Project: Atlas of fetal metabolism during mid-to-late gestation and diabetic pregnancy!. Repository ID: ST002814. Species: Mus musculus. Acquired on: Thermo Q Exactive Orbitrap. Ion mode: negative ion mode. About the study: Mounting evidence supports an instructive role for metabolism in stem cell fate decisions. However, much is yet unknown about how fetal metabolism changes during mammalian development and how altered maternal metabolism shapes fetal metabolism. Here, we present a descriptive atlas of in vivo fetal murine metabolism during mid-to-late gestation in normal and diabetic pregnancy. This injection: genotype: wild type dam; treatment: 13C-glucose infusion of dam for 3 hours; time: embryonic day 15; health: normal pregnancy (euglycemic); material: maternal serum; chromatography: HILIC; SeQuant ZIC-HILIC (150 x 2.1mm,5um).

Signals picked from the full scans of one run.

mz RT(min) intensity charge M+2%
363.970 6.84 4.2e4 - -
195.040 6.89 4.2e5 1 -
391.108 6.89 4.1e5 1 -
177.039 6.89 2.6e5 - -
195.031 6.89 2.5e5 - -
398.097 6.89 2.1e5 - -
195.070 6.89 2.1e5 - -
261.991 6.89 1.9e5 - -
195.062 6.89 1.8e5 - -
96.943 6.89 1.3e5 - -
108.900 6.89 1.1e5 - -
118.083 6.89 1.0e5 - -
195.064 6.89 1.0e5 - -
265.996 6.89 8.7e4 - -
381.133 6.94 2.2e5 - -
115.002 6.94 1.9e5 - -
388.122 6.94 1.8e5 - -
196.063 6.94 1.8e5 - -
212.019 6.94 1.6e5 - -
369.083 6.94 1.6e5 - -
190.031 6.94 1.6e5 - -
378.123 6.94 1.6e5 - -
190.036 6.94 1.4e5 - -
425.062 6.94 1.1e5 - -
373.075 6.94 9.3e4 - -
563.160 6.94 9.1e4 - -
110.897 6.94 8.4e4 - -
118.064 6.94 6.3e4 - -
194.975 6.99 4.1e5 - -
215.010 6.99 3.7e5 - -
215.052 6.99 3.7e5 - -
381.071 6.99 2.5e5 - -
293.009 6.99 2.5e5 - -
221.137 6.99 2.0e5 - -
352.092 6.99 1.6e5 - -
195.067 6.99 1.6e5 - -
115.029 6.99 1.6e5 - -
292.071 6.99 1.6e5 - -
403.080 6.99 1.5e5 - -
318.094 6.99 1.5e5 - -
277.032 6.99 1.4e5 - -
89.013 6.99 1.1e5 - -
217.007 6.99 1.1e5 - -
409.100 6.99 9.8e4 - -
170.056 6.99 9.1e4 - -
217.055 6.99 8.3e4 - -
140.070 6.99 7.7e4 - -
155.058 6.99 6.5e4 - -
215.045 7.04 4.6e5 - -
221.089 7.04 3.0e5 - -
318.040 7.04 3.0e5 - -
215.055 7.04 2.7e5 - -
215.049 7.04 2.6e5 - -
334.124 7.04 2.5e5 - -
288.084 7.04 1.8e5 - -
195.013 7.04 1.3e5 - -
195.087 7.04 1.2e5 - -
470.112 7.04 1.2e5 - -
345.102 7.04 1.1e5 - -
320.038 7.04 1.0e5 - -
223.086 7.04 1.0e5 - -
376.134 7.04 7.1e4 - -
171.005 7.04 6.7e4 - -
178.042 7.04 5.4e4 - -
217.061 7.09 4.6e5 - -
214.989 7.09 4.1e5 - -
217.018 7.09 3.6e5 - -
183.962 7.09 2.5e5 - -
215.005 7.09 2.4e5 - -
166.037 7.09 2.3e5 - -
297.107 7.09 2.0e5 - -
217.071 7.09 1.5e5 - -
371.116 7.09 1.4e5 - -
103.029 7.09 1.3e5 - -
99.007 7.09 1.2e5 - -
462.127 7.09 1.1e5 - -
233.042 7.09 9.9e4 - -
121.040 7.09 8.0e4 - -
405.115 7.09 7.9e4 - -
221.007 7.09 7.9e4 - -
217.020 7.14 3.7e5 - -
511.158 7.14 3.3e5 - -
407.078 7.14 3.2e5 - -
386.145 7.14 1.9e5 - -
223.055 7.14 1.9e5 - -
217.014 7.14 1.4e5 - -
89.000 7.14 1.3e5 - -
255.076 7.14 1.3e5 - -
216.985 7.14 1.2e5 - -
178.991 7.14 1.2e5 - -
225.053 7.14 1.1e5 - -
295.006 7.14 9.5e4 - -
299.116 7.14 8.0e4 - -
100.996 7.14 7.3e4 - -
91.049 7.19 4.0e5 - -
372.129 7.19 3.8e5 - -
316.144 7.19 3.5e5 - -
89.042 7.19 2.8e5 - -
221.063 7.19 2.2e5 - -
221.014 7.19 2.2e5 - -
89.032 7.19 2.1e5 - -
636.173 7.19 2.1e5 - -
221.061 7.19 1.7e5 - -
279.076 7.19 1.5e5 - -
374.035 7.19 1.4e5 - -
117.036 7.19 1.3e5 - -
182.971 7.19 1.2e5 - -
101.033 7.19 9.9e4 - -
112.991 7.19 9.7e4 - -
222.961 7.19 8.0e4 - -
380.089 7.19 6.9e4 - -
438.148 7.19 6.3e4 - -
284.266 7.19 6.1e4 - -
505.104 7.24 4.4e5 1 -
432.127 7.24 3.3e5 1 28
221.016 7.24 3.2e5 - -
228.080 7.24 2.9e5 - -
125.023 7.24 2.9e5 - -
630.118 7.24 2.8e5 - -
136.050 7.24 2.7e5 - -
125.003 7.24 2.5e5 - -
83.012 7.24 2.5e5 - -
221.140 7.24 2.3e5 - -
313.134 7.24 2.0e5 - -
294.028 7.24 2.0e5 - -
103.997 7.24 1.9e5 - -
73.028 7.24 1.8e5 - -
371.158 7.24 1.7e5 - -
125.016 7.24 1.6e5 - -
183.068 7.24 1.3e5 - -
395.094 7.24 1.2e5 - -
755.132 7.24 1.0e5 - -
269.087 7.24 8.1e4 - -
337.099 7.24 6.9e4 - -
312.086 7.24 6.7e4 - -
79.955 7.29 4.7e5 - -
362.128 7.29 3.6e5 1 -
222.061 7.29 3.5e5 1 -
215.077 7.29 3.4e5 - -
184.071 7.29 3.1e5 - -
124.026 7.29 2.4e5 - -
364.135 7.29 2.3e5 - -
89.014 7.29 2.2e5 - -
179.028 7.29 2.0e5 - -
122.043 7.29 1.6e5 - -
90.017 7.29 1.6e5 - -
116.033 7.29 1.6e5 - -
123.998 7.29 1.5e5 - -
115.038 7.29 1.5e5 - -
100.029 7.29 1.4e5 - -
624.063 7.29 1.3e5 - -
179.046 7.29 1.2e5 - -
286.977 7.29 1.2e5 - -
72.992 7.29 1.2e5 - -
89.033 7.29 1.1e5 - -
113.010 7.29 1.1e5 - -
97.028 7.29 1.0e5 - -
390.142 7.29 1.0e5 - -
223.012 7.29 9.5e4 - -
101.012 7.29 9.2e4 - -
141.015 7.29 9.1e4 - -
113.054 7.29 6.5e4 - -
119.019 7.29 6.5e4 - -
113.037 7.29 5.8e4 - -
124.010 7.34 4.5e5 - -
270.076 7.34 3.6e5 1 -
145.054 7.34 2.8e5 - -
124.024 7.34 2.5e5 - -
145.066 7.34 2.4e5 - -
181.037 7.34 2.3e5 - -
307.080 7.34 2.2e5 - -
112.050 7.34 1.5e5 - -
124.014 7.34 1.4e5 - -
272.999 7.34 1.4e5 - -
164.054 7.34 1.4e5 - -
123.996 7.34 1.2e5 - -
521.031 7.34 1.2e5 - -
117.018 7.34 1.2e5 - -
225.060 7.34 1.2e5 - -
527.085 7.34 1.1e5 - -
145.084 7.34 1.0e5 - -
396.017 7.34 8.5e4 - -
555.152 7.34 7.9e4 - -
277.058 7.34 7.2e4 - -
215.001 7.39 3.6e5 - -
492.117 7.39 3.0e5 1 -
346.054 7.39 2.8e5 - -
123.993 7.39 2.6e5 - -
174.015 7.39 2.1e5 - -
128.053 7.39 2.1e5 - -
203.019 7.39 1.8e5 - -
179.080 7.39 1.6e5 - -
167.042 7.39 1.6e5 - -
202.071 7.39 1.4e5 - -
129.056 7.39 1.4e5 - -
73.019 7.39 1.3e5 - -
491.121 7.39 1.2e5 - -
299.097 7.39 1.2e5 - -
125.034 7.39 1.0e5 - -
179.117 7.39 9.1e4 - -
183.034 7.39 7.8e4 - -
205.016 7.39 7.7e4 - -
188.102 7.45 3.7e5 - -
370.113 7.45 3.6e5 - -
146.058 7.45 3.0e5 - -
145.106 7.45 2.8e5 1 -
335.094 7.45 2.7e5 - -
145.081 7.45 2.6e5 - -
374.127 7.45 2.4e5 1 -
382.047 7.45 2.1e5 - -
253.055 7.45 1.6e5 - -
498.138 7.45 1.2e5 - -
89.041 7.45 8.7e4 - -
166.061 7.45 8.0e4 - -
417.999 7.45 7.6e4 - -
153.015 7.45 6.7e4 - -
184.932 7.45 5.5e4 - -
266.087 7.50 4.1e5 1 -
553.186 7.50 2.9e5 - -
145.067 7.50 2.4e5 - -
330.141 7.50 2.4e5 - -
113.034 7.50 2.1e5 - -
182.935 7.50 1.6e5 - -
546.170 7.50 1.5e5 - -
379.144 7.50 1.5e5 - -
293.098 7.50 1.5e5 - -
191.055 7.50 1.1e5 - -
242.050 7.50 9.9e4 - -
356.148 7.50 9.9e4 - -
161.055 7.50 8.8e4 - -
552.188 7.50 8.3e4 - -
173.044 7.50 8.2e4 - -
417.186 7.50 7.2e4 - -
458.124 7.50 6.7e4 - -
159.028 7.50 6.2e4 - -
312.093 7.55 3.0e5 - -
343.044 7.55 2.6e5 - -
371.081 7.55 2.6e5 1 -
175.071 7.55 2.4e5 - -
273.006 7.55 1.7e5 - -
411.072 7.55 1.4e5 - -
267.071 7.55 1.4e5 - -
114.018 7.55 1.3e5 - -
124.012 7.55 1.3e5 - -
309.086 7.55 1.2e5 - -
275.045 7.55 1.1e5 - -
341.108 7.55 1.1e5 - -
309.019 7.55 9.1e4 - -
155.045 7.55 7.7e4 - -
379.067 7.55 7.1e4 - -
99.043 7.55 6.5e4 - -
290.099 7.60 3.8e5 - -
189.058 7.60 3.4e5 - -
460.098 7.60 3.1e5 - -
190.062 7.60 2.9e5 - -
145.049 7.60 2.6e5 - -
144.005 7.60 2.3e5 - -
170.995 7.60 2.2e5 - -
217.081 7.60 1.9e5 - -
171.018 7.60 1.7e5 - -
168.023 7.60 1.7e5 - -
191.065 7.60 1.5e5 - -
444.170 7.60 1.3e5 - -
225.098 7.60 1.3e5 - -
195.022 7.60 1.2e5 - -
103.002 7.60 6.5e4 - -
578.149 7.65 3.8e5 - -
416.096 7.65 2.1e5 - -
805.134 7.65 1.7e5 - -
254.042 7.65 1.2e5 - -
505.037 7.65 9.7e4 - -
107.028 7.65 7.6e4 - -
513.084 7.69 2.5e5 - -
273.072 7.69 2.4e5 - -
545.103 7.69 2.3e5 - -
514.108 7.69 2.0e5 - -
80.119 7.69 1.5e5 - -
147.056 7.69 9.1e4 - -
479.089 7.69 8.1e4 - -
159.112 7.69 7.0e4 - -
203.102 7.69 5.8e4 - -
72.771 7.75 3.8e5 - -
328.949 7.75 3.7e5 - -
824.084 7.75 3.7e5 1 -
164.016 7.75 3.5e5 - -
169.975 7.75 3.4e5 - -
616.095 7.75 3.1e5 - -
163.982 7.75 3.1e5 - -
164.000 7.75 3.0e5 - -
291.109 7.75 2.7e5 - -
839.129 7.75 2.6e5 - -
462.066 7.75 2.6e5 - -
461.082 7.75 1.7e5 - -
311.018 7.75 1.7e5 - -
244.000 7.75 1.7e5 - -
896.900 7.75 1.3e5 - -
292.219 7.75 1.3e5 - -
540.116 7.75 1.0e5 - -
130.999 7.75 9.9e4 - -
73.342 7.75 7.3e4 - -
337.018 7.80 3.6e5 - -
816.094 7.80 3.2e5 1 -
73.231 7.80 3.2e5 - -
663.058 7.80 3.0e5 - -
329.531 7.80 2.8e5 - -
576.089 7.80 2.8e5 - -
725.059 7.80 2.6e5 - -
459.120 7.80 2.1e5 - -
284.032 7.80 1.8e5 - -
438.066 7.80 1.7e5 - -
90.970 7.80 1.3e5 - -
272.032 7.80 1.0e5 - -
86.022 7.80 8.4e4 - -
80.231 7.80 6.8e4 - -
71.566 7.80 6.6e4 - -
152.034 7.80 6.6e4 - -
184.987 7.80 5.7e4 - -
72.343 7.80 5.1e4 - -
496.042 7.85 4.1e5 - -
291.046 7.85 3.9e5 - -
291.114 7.85 3.9e5 - -
163.996 7.85 3.8e5 - -
164.024 7.85 3.7e5 - -
583.172 7.85 3.6e5 - -
123.042 7.85 3.0e5 - -
823.151 7.85 3.0e5 1 -
321.040 7.85 2.8e5 - -
493.114 7.85 2.7e5 - -
313.014 7.85 2.7e5 - -
313.087 7.85 2.4e5 - -
168.005 7.85 2.4e5 - -
328.997 7.85 2.3e5 - -
476.081 7.85 2.2e5 - -
164.039 7.85 2.0e5 - -
647.084 7.85 2.0e5 - -
147.048 7.85 1.9e5 - -
291.124 7.85 1.7e5 - -
156.034 7.85 1.5e5 - -
156.008 7.85 1.5e5 - -
182.988 7.85 1.4e5 - -
145.538 7.85 1.4e5 - -
183.991 7.85 1.2e5 - -
568.100 7.85 1.1e5 - -
214.047 7.85 8.0e4 - -
114.054 7.85 6.7e4 - -
957.147 7.90 4.5e5 1 45
643.589 7.90 4.5e5 1 -
71.455 7.90 4.4e5 - -
291.142 7.90 4.1e5 - -
291.104 7.90 3.9e5 - -
164.019 7.90 2.8e5 - -
248.017 7.90 2.5e5 - -
897.402 7.90 1.6e5 - -
148.051 7.90 1.5e5 - -
253.030 7.90 1.4e5 - -
600.117 7.90 1.3e5 - -
810.106 7.90 1.1e5 - -
369.060 7.90 9.7e4 - -
162.956 7.90 9.7e4 - -
344.004 7.90 9.2e4 - -
187.071 7.90 8.5e4 - -
143.081 7.90 7.9e4 - -
171.138 7.90 5.8e4 - -
156.072 7.95 4.4e5 - -
605.141 7.95 3.9e5 - -
635.099 7.95 3.8e5 2 -
335.033 7.95 3.5e5 - -
163.990 7.95 3.4e5 - -
78.263 7.95 3.0e5 - -
495.040 7.95 2.5e5 - -
808.106 7.95 2.3e5 2 -
800.118 7.95 2.0e5 2 -
329.073 7.95 2.0e5 - -
268.054 7.95 1.6e5 - -
966.137 7.95 1.1e5 - -
256.054 7.95 1.0e5 - -
247.517 7.95 1.0e5 - -
212.064 7.95 9.9e4 - -
153.997 7.95 9.1e4 - -
156.048 7.95 7.9e4 - -
129.090 7.95 6.2e4 - -
155.969 8.00 4.4e5 - -
156.002 8.00 3.7e5 2 -
504.124 8.00 3.1e5 1 -
156.028 8.00 2.9e5 - -
312.978 8.00 2.6e5 - -
160.060 8.00 2.2e5 - -
176.094 8.00 2.2e5 1 -
488.146 8.00 2.1e5 - -
155.995 8.00 1.7e5 - -
313.082 8.00 1.5e5 - -
166.028 8.00 1.4e5 - -
247.016 8.00 1.3e5 - -
489.149 8.00 1.3e5 - -
110.007 8.00 1.2e5 - -
222.483 8.00 1.0e5 - -
793.129 8.00 7.2e4 - -
313.118 8.06 3.9e5 1 -
156.073 8.06 3.6e5 - -
329.088 8.06 3.4e5 - -
